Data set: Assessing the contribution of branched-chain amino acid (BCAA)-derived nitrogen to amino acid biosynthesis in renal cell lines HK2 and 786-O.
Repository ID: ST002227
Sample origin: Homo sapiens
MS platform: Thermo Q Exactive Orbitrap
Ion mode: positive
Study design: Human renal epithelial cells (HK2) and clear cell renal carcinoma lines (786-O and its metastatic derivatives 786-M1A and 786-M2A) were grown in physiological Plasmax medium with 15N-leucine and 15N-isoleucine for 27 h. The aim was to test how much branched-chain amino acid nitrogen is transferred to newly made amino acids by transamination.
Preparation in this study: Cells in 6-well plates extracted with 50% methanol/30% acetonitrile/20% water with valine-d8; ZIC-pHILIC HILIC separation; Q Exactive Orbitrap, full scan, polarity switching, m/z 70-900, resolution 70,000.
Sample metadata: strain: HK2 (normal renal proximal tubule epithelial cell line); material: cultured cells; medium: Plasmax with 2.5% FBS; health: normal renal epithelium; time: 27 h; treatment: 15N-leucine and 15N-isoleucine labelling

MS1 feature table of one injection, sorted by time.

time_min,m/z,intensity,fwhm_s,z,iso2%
4.32,204.107,4.9e5,19,-,-
4.32,85.028,3.4e5,8,-,-
4.32,538.161,2.2e5,15,-,-
4.34,205.120,6.0e5,9,-,-
4.34,204.045,3.4e5,8,-,-
4.34,184.057,2.0e5,14,-,-
4.34,117.067,1.5e5,8,-,-
4.36,99.055,2.7e5,15,-,-
4.36,172.132,1.8e5,8,-,-
4.38,118.050,1.1e6,21,-,-
4.38,118.068,5.4e5,15,-,-
4.38,118.064,4.0e5,13,-,-
4.38,204.039,2.0e5,14,-,-
4.40,239.148,1.6e5,37,-,-
4.42,176.139,5.9e5,18,-,-
4.42,204.151,5.4e5,9,-,-
4.42,321.201,3.1e5,13,-,-
4.44,140.068,8.4e5,15,-,-
4.44,136.021,6.9e5,155,-,-
4.44,288.191,3.3e5,13,-,-
4.44,198.185,2.7e5,8,-,-
4.44,127.072,2.5e5,10,-,-
4.46,207.158,2.0e5,8,-,-
4.49,405.198,2.8e5,132,-,-
4.51,118.097,1.1e6,9,-,-
4.51,118.102,1.0e6,9,-,-
4.51,102.091,4.5e5,114,-,-
4.51,118.048,3.7e5,9,-,-
4.51,118.109,3.6e5,14,-,-
4.51,332.998,3.3e5,101,-,-
4.55,118.078,9.8e5,20,-,-
4.55,460.098,1.9e5,13,-,-
4.55,228.268,1.6e5,12,-,-
4.57,88.096,2.1e5,12,-,-
4.57,139.049,1.8e5,5,-,-
4.57,217.055,1.7e5,16,-,-
4.57,328.331,1.5e5,19,-,-
4.57,439.381,1.2e5,5,-,-
4.59,118.094,9.2e5,15,-,-
4.59,98.984,6.1e5,13,-,-
4.59,335.156,2.8e5,97,-,-
4.59,419.313,1.9e5,13,-,-
4.59,371.229,1.7e5,9,-,-
4.59,137.045,1.7e5,6,-,-
4.59,133.114,9.2e4,6,-,-
4.61,118.073,1.1e6,8,-,-
4.61,291.069,3.0e5,14,-,-
4.61,103.955,3.0e5,76,-,-
4.61,118.052,1.7e5,23,-,-
4.61,512.414,1.6e5,90,-,-
4.61,87.099,1.6e5,8,-,-
4.61,556.439,1.4e5,26,-,-
4.61,459.098,1.3e5,19,-,-
4.61,418.314,9.7e4,13,-,-
4.64,139.050,2.5e5,30,-,-
4.64,257.073,1.3e5,4,-,-
4.64,150.062,9.1e4,10,-,-
4.66,611.182,1.3e5,7,-,-
4.66,461.095,1.3e5,19,-,-
4.68,147.983,2.4e5,80,-,-
4.68,158.081,1.8e5,71,-,-
4.68,160.096,1.5e5,17,-,-
4.68,175.071,1.4e5,16,-,-
4.68,129.077,1.2e5,26,-,-
4.68,254.172,1.2e5,68,-,-
4.68,225.134,1.0e5,68,-,-
4.68,425.365,9.3e4,8,-,-
4.70,123.055,1.1e6,55,1,-
4.70,177.054,2.2e5,94,-,-
4.70,212.083,1.6e5,10,-,-
4.70,179.048,1.1e5,43,-,-
4.70,316.187,1.0e5,25,-,-
4.70,220.169,1.0e5,81,-,-
4.72,104.052,6.5e5,20,-,-
4.72,157.060,5.1e5,26,-,-
4.72,146.026,2.3e5,72,-,-
4.72,174.991,2.0e5,90,-,-
4.72,338.265,1.4e5,16,-,-
4.72,144.927,1.3e5,10,-,-
4.72,104.107,1.2e5,10,-,-
4.72,199.180,1.1e5,34,-,-
4.72,112.069,1.0e5,68,-,-
4.75,156.174,8.3e5,21,1,-
4.75,213.123,5.1e5,64,1,-
4.77,111.055,1.4e5,23,-,-
4.77,164.091,1.2e5,23,-,-
4.77,234.014,1.2e5,16,-,-
4.77,151.057,9.2e4,12,-,-
4.77,333.188,9.1e4,9,-,-
4.79,234.917,2.6e5,45,-,-
4.79,102.055,1.8e5,16,-,-
4.79,135.027,1.6e5,16,-,-
4.79,283.164,1.3e5,87,-,-
4.79,151.055,9.2e4,20,-,-
4.81,194.022,9.3e4,10,-,-
4.83,227.102,1.0e5,76,-,-
4.88,138.066,1.5e5,91,-,-
4.88,155.053,1.4e5,17,-,-
4.88,168.122,9.5e4,5,-,-
4.88,300.200,9.4e4,66,-,-
4.90,98.984,6.1e5,15,-,-
4.90,204.086,3.6e5,40,-,-
4.90,257.123,1.0e5,25,-,-
4.92,306.253,1.2e5,93,-,-
4.94,261.089,1.3e5,36,-,-
4.96,194.048,2.9e5,39,-,-
4.98,244.078,1.0e6,60,1,-
4.98,188.060,1.1e5,18,-,-
5.00,138.054,9.2e5,19,1,-
5.00,205.086,2.6e5,10,-,-
5.00,186.076,1.5e5,30,-,-
5.00,223.096,1.4e5,90,-,-
5.02,142.159,9.5e5,30,-,-
5.02,144.080,4.3e5,19,-,-
5.02,222.096,1.6e5,28,-,-
5.02,275.257,1.4e5,73,-,-
5.02,443.227,1.0e5,14,-,-
5.02,224.112,9.4e4,18,-,-
5.05,227.078,8.5e5,22,1,-
5.05,146.059,8.1e5,19,-,-
5.05,249.060,6.6e5,20,1,-
5.05,243.052,2.3e5,21,-,-
5.05,170.059,1.8e5,19,-,-
5.05,188.079,1.6e5,21,-,-
5.05,125.107,1.4e5,92,-,-
5.05,188.077,1.4e5,18,-,-
5.05,322.153,1.0e5,43,-,-
5.05,143.072,9.9e4,18,-,-
5.07,118.065,4.1e5,23,-,-
5.07,416.183,2.7e5,15,-,-
5.07,206.094,2.3e5,18,-,-
5.07,315.157,2.0e5,28,-,-
5.07,445.163,2.0e5,23,-,-
5.07,246.094,1.3e5,18,-,-
5.09,132.080,4.7e5,19,-,-
5.09,172.096,2.7e5,89,-,-
5.09,246.123,1.9e5,21,-,-
5.09,460.147,1.1e5,17,-,-
5.11,189.067,1.1e5,13,-,-
5.11,409.185,1.0e5,13,-,-
5.11,205.109,1.0e5,13,-,-
5.11,155.046,9.2e4,54,-,-
5.13,205.087,2.8e5,21,-,-
5.13,236.072,2.2e5,48,-,-
5.13,175.086,1.9e5,6,-,-
5.13,158.083,1.9e5,6,-,-
5.13,157.075,1.6e5,8,-,-
5.13,221.091,1.4e5,5,-,-
5.13,128.070,1.2e5,94,-,-
5.13,147.063,9.1e4,13,-,-
5.15,88.075,6.6e5,17,-,-
5.15,130.065,3.4e5,26,-,-
5.15,289.052,3.0e5,23,-,-
5.15,275.102,1.9e5,34,-,-
5.15,170.117,1.8e5,53,-,-
5.15,475.131,1.5e5,14,-,-
5.15,538.161,1.4e5,73,-,-
5.15,139.050,1.4e5,5,-,-
5.15,122.081,1.2e5,59,-,-
5.15,182.047,9.2e4,27,-,-
5.15,146.081,9.0e4,41,-,-
5.17,98.984,6.1e5,19,-,-
5.17,205.088,2.2e5,13,-,-
5.17,355.024,1.8e5,27,-,-
5.17,142.116,9.6e4,83,-,-
5.17,270.180,9.5e4,41,-,-
5.17,430.070,9.2e4,50,-,-
5.20,151.111,1.1e5,84,-,-
5.22,261.159,1.0e5,78,-,-
5.22,139.049,1.0e5,8,-,-
5.24,127.050,1.8e5,53,-,-
5.24,250.987,1.4e5,67,-,-
5.24,101.115,1.1e5,69,-,-
5.28,164.066,1.4e5,73,-,-
5.30,140.010,3.3e5,100,-,-
5.30,266.074,1.8e5,19,-,-
5.30,105.953,1.6e5,67,-,-
5.30,200.200,1.1e5,79,-,-
5.30,129.065,9.5e4,42,-,-
5.33,112.050,2.2e5,22,-,-
5.33,129.127,1.0e5,66,-,-
5.33,109.101,1.0e5,38,-,-
5.35,98.984,5.9e5,5,-,-
5.35,217.068,2.0e5,19,-,-
5.35,129.102,1.7e5,37,-,-
5.35,142.153,1.2e5,17,-,-
5.35,88.050,1.1e5,39,-,-
5.35,142.154,9.5e4,15,-,-
5.37,309.202,2.6e5,31,-,-
5.37,128.106,1.4e5,81,-,-
5.37,156.101,9.9e4,62,-,-
5.41,104.107,1.0e5,5,-,-
5.41,350.986,9.2e4,27,-,-
5.45,98.984,5.7e5,5,-,-
5.45,128.143,4.7e5,6,-,-
5.47,148.096,3.8e5,27,-,-
5.49,310.234,3.8e5,135,-,-
5.49,274.909,1.2e5,28,-,-
5.52,168.945,1.6e5,35,-,-
5.52,97.039,1.3e5,78,-,-
